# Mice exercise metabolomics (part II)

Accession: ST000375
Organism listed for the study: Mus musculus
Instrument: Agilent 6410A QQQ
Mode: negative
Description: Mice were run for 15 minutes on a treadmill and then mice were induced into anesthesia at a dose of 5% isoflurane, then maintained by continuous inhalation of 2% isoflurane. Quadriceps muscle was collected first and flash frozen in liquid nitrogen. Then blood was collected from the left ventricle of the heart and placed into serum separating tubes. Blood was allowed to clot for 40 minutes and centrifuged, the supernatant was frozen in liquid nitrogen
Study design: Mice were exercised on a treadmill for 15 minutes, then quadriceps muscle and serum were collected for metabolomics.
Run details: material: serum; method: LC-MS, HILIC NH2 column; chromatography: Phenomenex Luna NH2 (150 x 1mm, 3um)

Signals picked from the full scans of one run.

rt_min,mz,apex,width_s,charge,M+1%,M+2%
31.60,250.045,7.3e2,10,-,-,-
31.62,297.828,8.9e2,66,-,-,-
31.64,326.036,1.0e3,6,-,-,-
31.64,250.985,8.3e2,17,-,-,-
31.64,198.961,8.1e2,14,-,-,-
31.64,253.222,7.8e2,47,-,-,-
31.64,325.188,7.7e2,9,-,-,-
31.67,284.273,1.0e3,13,-,-,-
31.67,234.007,9.3e2,77,-,-,-
31.67,196.909,7.5e2,35,-,-,-
31.69,174.960,1.6e3,55,-,-,-
31.69,968.003,7.9e2,242,-,-,-
31.70,175.168,8.6e2,17,-,-,-
31.72,271.089,1.4e3,16,-,-,-
31.72,287.915,7.8e2,33,-,-,-
31.75,255.827,8.1e2,45,-,-,-
31.77,194.938,1.6e3,18,-,-,-
31.77,230.988,1.2e3,8,-,-,-
31.77,130.996,1.0e3,31,-,-,-
31.79,329.101,8.7e2,20,-,-,-
31.79,280.989,7.9e2,16,-,-,-
31.79,185.158,7.4e2,24,-,-,-
31.80,806.991,1.3e3,351,1,26,-
31.80,121.034,1.1e3,76,-,-,-
31.80,215.039,7.5e2,8,-,-,-
31.80,269.249,7.5e2,21,-,-,-
31.82,209.939,1.0e3,62,-,-,-
31.82,418.075,7.3e2,15,-,-,-
31.85,192.076,9.9e2,25,-,-,-
31.85,175.165,8.4e2,44,-,-,-
31.87,265.152,1.6e3,53,-,-,-
31.87,705.994,9.8e2,77,-,-,-
31.87,155.950,8.5e2,71,-,-,-
31.89,274.055,1.1e3,13,-,-,-
31.90,327.020,8.9e2,9,-,-,-
31.92,199.174,1.3e3,94,-,-,-
31.94,285.052,1.5e3,46,-,-,-
31.94,272.887,9.8e2,42,-,-,-
31.94,694.958,9.2e2,142,-,-,-
31.95,744.956,1.1e3,37,-,-,-
31.95,156.954,9.6e2,13,-,-,-
31.97,209.070,1.4e3,17,-,-,-
31.97,186.977,1.1e3,65,-,-,-
31.97,230.991,1.1e3,24,-,-,-
31.97,418.083,8.0e2,26,-,-,-
31.99,248.049,1.3e3,12,-,-,-
31.99,263.061,1.3e3,12,-,-,-
31.99,134.899,8.4e2,18,-,-,-
31.99,230.921,7.9e2,8,-,-,-
31.99,262.073,7.8e2,38,-,-,-
32.02,271.090,1.5e3,17,-,-,-
32.02,233.930,9.7e2,14,-,-,-
32.04,225.087,9.6e2,12,-,-,-
32.04,205.056,7.3e2,10,-,-,-
32.05,325.023,1.6e3,35,-,-,-
32.05,280.990,9.0e2,33,-,-,-
32.07,235.005,1.1e3,25,-,-,-
32.07,250.042,7.8e2,21,-,-,-
32.12,115.082,1.7e3,13,-,-,-
32.12,253.024,1.2e3,73,-,-,-
32.12,293.181,9.6e2,16,-,-,-
32.12,297.826,7.6e2,54,-,-,-
32.12,1041.035,7.5e2,36,-,-,-
32.14,194.991,7.8e2,10,-,-,-
32.15,326.034,9.3e2,32,-,-,-
32.15,198.959,7.3e2,22,-,-,-
32.17,329.098,1.0e3,36,-,-,-
32.19,233.929,1.1e3,67,-,-,-
32.20,156.953,1.1e3,20,-,-,-
32.20,263.060,9.5e2,8,-,-,-
32.22,325.029,1.3e3,9,-,-,-
32.22,205.059,7.7e2,20,-,-,-
32.24,225.084,1.3e3,9,-,-,-
32.24,230.922,8.0e2,13,-,-,-
32.24,487.298,7.4e2,8,-,-,-
32.25,194.940,1.5e3,5,-,-,-
32.25,267.029,1.1e3,20,-,-,-
32.25,134.977,1.1e3,62,-,-,-
32.25,261.139,8.4e2,11,-,-,-
32.27,194.909,1.7e3,5,-,-,-
32.27,271.092,1.5e3,39,-,-,-
32.29,280.993,8.9e2,20,-,-,-
32.30,325.022,1.5e3,16,-,-,-
32.32,230.990,9.7e2,14,-,-,-
32.34,330.925,9.3e2,51,-,-,-
32.35,275.112,1.3e3,48,-,-,-
32.35,286.107,1.2e3,94,-,-,-
32.40,287.915,7.4e2,39,-,-,-
32.42,293.184,1.0e3,18,-,-,-
32.42,330.978,8.9e2,5,-,-,-
32.44,248.051,1.5e3,25,-,-,-
32.44,174.958,1.3e3,14,-,-,-
32.44,225.086,1.3e3,15,-,-,-
32.44,174.064,9.7e2,7,-,-,-
32.44,380.978,7.8e2,26,-,-,-
32.45,209.073,1.7e3,10,-,-,-
32.45,281.252,1.3e3,140,-,-,-
32.45,255.827,9.7e2,27,-,-,-
32.47,265.038,1.2e3,14,-,-,-
32.47,418.077,7.9e2,21,-,-,-
